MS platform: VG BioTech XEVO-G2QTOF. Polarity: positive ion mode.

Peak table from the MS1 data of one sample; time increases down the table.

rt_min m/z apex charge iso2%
3.93 147.047 2.1e2 - -
3.93 141.958 1.5e2 - -
3.93 466.126 1.4e2 - -
3.93 181.118 1.4e2 - -
3.93 624.274 1.2e2 - -
3.93 139.110 1.2e2 - -
3.93 190.955 1.0e2 - -
3.94 163.133 3.7e2 - -
3.94 627.168 2.4e2 - -
3.94 210.147 1.1e2 - -
3.95 304.050 2.8e2 - -
3.95 223.133 1.9e2 - -
3.95 947.276 1.6e2 - -
3.96 235.133 2.4e2 - -
3.96 974.252 2.4e2 1 -
3.96 155.107 1.2e2 - -
3.96 435.163 1.2e2 - -
3.96 207.099 1.1e2 - -
3.97 289.161 2.8e2 - -
3.97 974.230 1.6e2 - -
3.97 933.251 1.4e2 - -
3.97 112.018 1.4e2 - -
3.97 130.050 1.2e2 - -
3.97 355.102 3.3e2 - -
3.97 489.180 3.0e2 - -
3.97 633.224 2.9e2 - -
3.97 111.019 2.8e2 - -
3.97 489.160 2.3e2 - -
3.98 433.096 2.5e2 - -
3.98 186.955 2.0e2 - -
3.98 227.162 1.7e2 - -
3.98 169.084 1.6e2 - -
3.98 173.132 1.6e2 - -
3.98 533.273 1.5e2 - -
3.98 835.245 1.3e2 1 -
3.98 341.062 2.3e2 - -
3.98 128.950 2.0e2 - -
3.98 371.212 1.6e2 - -
3.98 917.263 1.4e2 - -
3.98 387.207 1.1e2 - -
4.01 171.992 2.5e2 - -
4.01 181.123 2.4e2 - -
4.01 341.074 1.4e2 - -
4.01 135.079 1.4e2 - -
4.01 606.283 1.4e2 - -
4.01 153.124 1.4e2 - -
4.01 130.961 1.3e2 - -
4.01 387.190 1.3e2 - -
4.01 167.107 1.2e2 - -
4.01 158.000 1.1e2 - -
4.01 818.289 1.1e2 - -
4.01 227.172 2.1e2 - -
4.01 348.192 1.6e2 - -
4.02 779.248 2.6e2 - -
4.02 251.177 1.1e2 - -
4.02 284.128 1.1e2 - -
4.02 916.218 1.0e2 - -
4.02 653.254 2.5e2 - -
4.03 219.094 3.8e2 - -
4.03 611.188 1.7e2 - -
4.03 573.260 1.6e2 - -
4.03 153.134 1.3e2 - -
4.03 130.965 1.8e2 - -
4.03 391.155 1.1e2 - -
4.04 111.021 2.7e2 - -
4.04 779.276 1.9e2 - -
4.05 130.969 2.0e2 - -
4.05 486.230 1.2e2 - -
4.07 182.190 3.1e2 - -
4.08 289.071 2.4e2 - -
4.08 285.632 1.1e2 - -
4.10 452.131 1.7e2 - -
4.10 588.267 1.3e2 - -
4.12 110.019 3.1e2 - -
4.12 133.101 2.7e2 - -
4.12 154.991 1.6e2 - -
4.15 182.983 2.6e2 - -
4.15 447.096 2.3e2 - -
4.15 141.960 1.1e2 - -
4.16 175.147 3.8e2 - -
4.16 447.086 3.7e2 - -
4.16 186.954 2.0e2 - -
4.16 191.138 1.9e2 - -
4.16 545.205 1.4e2 - -
4.16 169.983 1.4e2 - -
4.16 130.048 1.3e2 - -
4.18 839.318 1.7e2 - -
4.18 592.279 1.4e2 - -
4.18 653.140 3.4e2 - -
4.18 549.169 2.7e2 - -
4.18 644.166 1.9e2 - -
4.18 837.274 1.7e2 - -
4.18 341.060 1.5e2 - -
4.18 205.117 1.1e2 - -
4.19 128.950 1.9e2 - -
4.19 355.102 1.6e2 - -
4.19 821.301 1.6e2 - -
4.19 596.160 1.2e2 - -
4.20 594.318 1.9e2 - -
4.21 233.120 2.3e2 - -
